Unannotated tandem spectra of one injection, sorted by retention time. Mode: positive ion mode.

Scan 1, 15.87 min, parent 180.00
79.055	999
165.093	962

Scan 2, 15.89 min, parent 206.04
115.081	999
73.026	133

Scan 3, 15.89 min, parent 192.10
105.069	999

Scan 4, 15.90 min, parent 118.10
58.065	999
59.931	203
59.072	173
72.936	151
89.937	132
61.926	117
76.933	100
58.949	57
76.939	49
71.926	47

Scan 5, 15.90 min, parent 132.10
62.930	999
90.905	417
103.954	186
61.927	108
62.985	54

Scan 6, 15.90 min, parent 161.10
161.097	999
146.083	565
145.078	298
118.069	239
84.960	203
131.054	126
117.059	119
114.957	118
91.054	105
133.067	63
105.063	56

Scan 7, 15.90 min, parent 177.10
135.924	999
94.899	880
149.019	372
59.930	189
121.033	134
57.935	124
100.954	82
91.052	39

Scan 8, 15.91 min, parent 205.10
123.078	999
149.023	566
107.081	240
91.054	74

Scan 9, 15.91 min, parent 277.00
259.214	999
231.099	629
69.071	172

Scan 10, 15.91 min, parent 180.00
108.086	999
106.064	495
97.943	476
67.055	393
108.077	250

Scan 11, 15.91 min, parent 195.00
95.051	999
121.028	925
167.074	884
149.060	602
163.077	486
89.057	327
77.037	275
167.061	271
93.072	234
135.075	161
93.031	134
152.063	128
149.134	127
121.105	114
67.051	28

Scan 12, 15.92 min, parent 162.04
116.072	999
73.028	823
130.064	187
70.064	172
131.070	157
146.103	99
146.096	50
143.971	33
99.975	27
88.077	26

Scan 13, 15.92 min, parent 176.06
134.934	999
130.074	981
146.101	260
93.904	208

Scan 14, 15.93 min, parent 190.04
57.935	999

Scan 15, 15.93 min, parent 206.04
206.053	999

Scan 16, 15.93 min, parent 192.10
192.085	999
192.134	999

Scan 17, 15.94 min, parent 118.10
58.064	999
59.073	336
61.927	189
72.935	164
76.932	126
59.931	75
91.051	23
71.927	20

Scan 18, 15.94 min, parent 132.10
62.929	999
90.902	445
63.926	67
62.983	66
61.930	66
72.936	47
56.048	42

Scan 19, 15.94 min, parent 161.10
161.103	999
91.057	845
105.063	807
146.083	238

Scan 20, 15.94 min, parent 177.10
94.897	999
135.926	660
149.022	653
101.063	316
128.068	214
121.064	208
131.083	72

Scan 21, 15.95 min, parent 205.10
129.072	999
123.083	488
91.061	420

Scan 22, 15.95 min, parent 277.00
277.164	999
277.092	749
277.225	500

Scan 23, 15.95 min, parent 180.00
108.077	999

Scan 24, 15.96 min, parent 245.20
91.051	999

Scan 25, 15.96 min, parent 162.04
73.027	999
116.074	390
146.097	166
144.085	41
58.944	26

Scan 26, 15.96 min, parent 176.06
176.139	999

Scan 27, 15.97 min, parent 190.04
103.954	999

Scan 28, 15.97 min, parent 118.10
58.065	999
59.929	411
59.072	290
61.925	92
76.934	68
72.937	67

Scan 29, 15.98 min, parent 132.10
62.928	999
103.952	255
62.935	216

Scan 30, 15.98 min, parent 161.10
161.094	999

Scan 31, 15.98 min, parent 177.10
121.028	999
149.022	370
131.086	173

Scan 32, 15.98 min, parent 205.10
123.078	999
149.015	489

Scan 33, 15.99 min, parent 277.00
87.046	999

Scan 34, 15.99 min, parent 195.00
95.049	999
77.038	516
149.062	359
123.080	290
167.075	253
51.022	210
77.049	172
121.024	144
65.037	105

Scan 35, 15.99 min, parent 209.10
209.092	999

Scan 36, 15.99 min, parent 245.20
245.237	999
245.100	999

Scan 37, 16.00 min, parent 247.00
205.877	999

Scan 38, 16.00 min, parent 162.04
116.071	999
73.027	945
146.097	270
88.072	157
70.064	140
57.934	85
133.064	64

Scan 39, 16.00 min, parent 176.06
146.099	999

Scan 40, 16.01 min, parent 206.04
160.094	999

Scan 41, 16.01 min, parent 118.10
58.064	999
59.071	250
61.927	169
59.928	139
72.937	61

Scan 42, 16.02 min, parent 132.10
62.928	999
103.955	324
61.934	125

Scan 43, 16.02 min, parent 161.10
146.085	999
161.102	262

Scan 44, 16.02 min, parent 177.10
149.027	999
91.054	439
79.059	273
65.039	247

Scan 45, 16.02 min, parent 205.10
123.082	999
149.026	891

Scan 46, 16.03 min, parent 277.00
277.106	999

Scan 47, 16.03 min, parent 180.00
108.080	999

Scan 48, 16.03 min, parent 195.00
95.046	999
167.074	623
121.027	528
149.060	264
167.063	226
135.079	151
77.035	114
77.044	114
50.014	92
89.058	82

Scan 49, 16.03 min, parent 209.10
209.165	999

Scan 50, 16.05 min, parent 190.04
148.899	999

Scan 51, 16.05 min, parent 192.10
192.182	999
192.115	500

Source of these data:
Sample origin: Mus musculus
Acquired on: ABI Sciex 5600 TripleTOF
Sample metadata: genotype: wild type; treatment: PCB126; material: serum
Data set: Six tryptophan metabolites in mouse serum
